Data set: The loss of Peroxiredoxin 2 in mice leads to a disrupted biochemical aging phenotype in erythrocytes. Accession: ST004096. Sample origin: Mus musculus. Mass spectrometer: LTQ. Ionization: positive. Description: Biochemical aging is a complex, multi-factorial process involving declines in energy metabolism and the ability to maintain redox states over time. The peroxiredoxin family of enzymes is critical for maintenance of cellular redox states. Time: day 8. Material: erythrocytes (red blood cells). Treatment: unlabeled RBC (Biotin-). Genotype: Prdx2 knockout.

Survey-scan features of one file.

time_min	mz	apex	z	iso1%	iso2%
5.56	676.7	2.3e4	-	-	-
5.56	493.2	2.0e4	-	-	-
5.56	386.2	1.8e4	-	-	-
5.56	247.2	1.7e4	-	-	-
5.56	250.2	1.4e4	-	-	-
5.56	231.3	1.4e4	-	-	-
5.56	640.7	1.3e4	-	-	-
5.56	225.2	1.2e4	-	-	-
5.56	276.1	1.0e4	-	-	-
5.56	252.2	8.8e3	-	-	-
5.56	328.2	6.3e4	-	-	-
5.56	339.4	4.6e4	-	-	-
5.56	240.2	3.4e4	-	-	-
5.56	579.4	1.9e4	-	-	-
5.56	622.4	1.9e4	-	-	-
5.56	675.4	1.7e4	-	-	-
5.56	659.4	1.4e4	-	-	-
5.56	275.2	1.3e4	-	-	-
5.57	411.6	5.8e4	-	-	-
5.57	486.2	3.9e4	-	-	-
5.57	558.3	3.9e4	-	-	-
5.57	485.2	2.6e4	-	-	-
5.57	540.3	2.1e4	-	-	-
5.57	668.4	1.8e4	-	-	-
5.57	898.6	1.2e4	-	-	-
5.58	506.3	4.2e4	1	44	-
5.58	508.3	2.8e4	-	-	-
5.58	211.2	1.8e4	-	-	-
5.58	693.7	1.3e4	-	-	-
5.58	600.4	1.1e4	-	-	-
5.58	164.2	3.4e4	-	-	-
5.58	192.2	2.0e4	-	-	-
5.58	213.1	1.9e4	-	-	-
5.58	863.8	1.4e4	-	-	-
5.58	118.2	1.4e4	-	-	-
5.58	904.3	1.4e4	-	-	-
5.58	800.6	1.3e4	-	-	-
5.58	693.3	1.3e4	-	-	-
5.58	189.2	1.1e4	-	-	-
5.58	620.2	1.1e4	-	-	-
